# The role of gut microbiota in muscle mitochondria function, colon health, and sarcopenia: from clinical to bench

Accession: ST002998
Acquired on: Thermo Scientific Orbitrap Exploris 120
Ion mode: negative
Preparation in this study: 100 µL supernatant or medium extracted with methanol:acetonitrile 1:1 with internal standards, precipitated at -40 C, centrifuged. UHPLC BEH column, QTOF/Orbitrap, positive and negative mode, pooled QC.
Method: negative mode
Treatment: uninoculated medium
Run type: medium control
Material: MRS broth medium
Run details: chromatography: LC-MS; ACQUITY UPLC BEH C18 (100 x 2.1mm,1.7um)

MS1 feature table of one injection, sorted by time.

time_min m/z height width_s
5.00 176.9 4.1e5 25
5.00 335.1 1.1e5 5
5.00 384.2 6.9e4 4
5.00 471.3 5.1e4 3
5.01 115.0 1.0e5 7
5.01 269.2 8.9e4 21
5.01 435.2 6.7e4 5
5.01 509.3 5.8e4 3
5.02 412.2 5.9e4 4
5.02 319.1 5.1e4 6
5.03 159.0 1.2e5 4
5.04 311.0 5.4e4 19
5.06 194.0 8.2e4 17
5.07 335.1 1.1e5 3
5.07 609.0 7.9e4 12
5.07 239.1 5.3e4 15
5.08 90.0 3.9e5 39
5.08 256.2 9.0e4 13
5.09 435.2 2.6e5 4
5.09 533.2 1.1e5 3
5.09 427.1 4.7e4 25
5.10 281.2 9.8e4 4
5.10 100.0 9.1e4 44
5.10 297.2 8.8e4 13
5.10 434.9 5.3e4 18
5.11 124.0 4.4e5 21
5.11 115.0 1.0e5 3
5.11 335.1 1.0e5 3
5.11 391.0 1.0e5 4
5.12 176.1 1.7e5 5
5.12 463.3 1.7e5 4
5.12 376.1 6.0e4 23
5.15 390.1 8.7e4 22
5.15 336.1 5.3e4 17
5.16 216.9 2.1e5 26
5.16 271.2 4.5e4 3
5.17 198.9 1.5e5 28
5.17 385.0 1.2e5 13
5.17 103.0 6.2e4 35
5.18 254.9 2.5e5 15
5.18 236.9 1.5e5 26
5.18 215.1 1.3e5 17
5.18 271.1 6.5e4 13
5.18 415.0 5.7e4 11
5.18 251.0 5.4e4 16
5.18 491.3 5.0e4 5
5.19 161.0 7.2e5 7
5.19 337.0 2.4e5 18
5.19 247.0 1.4e5 16
5.19 281.2 1.0e5 27
5.19 391.0 7.7e4 4
5.19 199.1 7.1e4 34
5.20 221.1 1.2e5 11
5.20 253.9 6.6e4 10
5.20 456.8 6.3e4 13
5.20 361.0 6.2e4 6
5.21 291.1 2.1e5 13
5.21 396.9 5.3e4 13
5.22 373.0 1.1e6 7
5.22 172.0 1.4e5 17
5.22 330.9 1.0e5 12
5.22 277.0 9.5e4 16
5.22 94.0 7.9e4 32
5.23 641.1 5.2e4 7
5.25 174.9 1.6e6 16
5.25 190.0 9.6e5 23
5.25 294.0 9.4e5 19
5.25 234.9 8.3e5 15
5.25 252.9 4.4e5 14
5.25 372.0 3.6e5 11
5.25 283.3 2.4e5 18
5.25 312.9 2.4e5 13
5.25 293.2 1.6e5 10
5.25 450.9 1.2e5 11
5.25 502.9 8.5e4 12
5.25 336.0 6.4e4 10
5.25 298.9 5.5e4 19
5.25 415.0 5.4e4 7
5.25 227.1 5.0e4 9
5.25 379.1 5.0e4 15
5.25 206.2 4.9e4 20
5.25 222.1 4.7e4 20
5.25 511.0 4.7e4 3
5.26 319.1 6.1e4 16
5.27 165.0 6.7e4 27
5.28 176.1 2.8e5 18
5.28 115.0 8.6e4 5
5.28 260.9 7.7e4 18
5.28 269.2 6.8e4 32
5.29 185.1 4.9e4 5
5.29 189.1 4.8e4 23
5.30 132.0 4.5e5 18
5.30 361.0 9.0e4 9
5.30 256.2 6.6e4 3
5.30 442.9 4.5e4 11
5.31 309.2 1.7e5 12
5.31 335.2 9.3e4 8
5.31 156.1 8.4e4 11
5.31 211.1 6.9e4 11
5.33 315.0 1.6e5 16
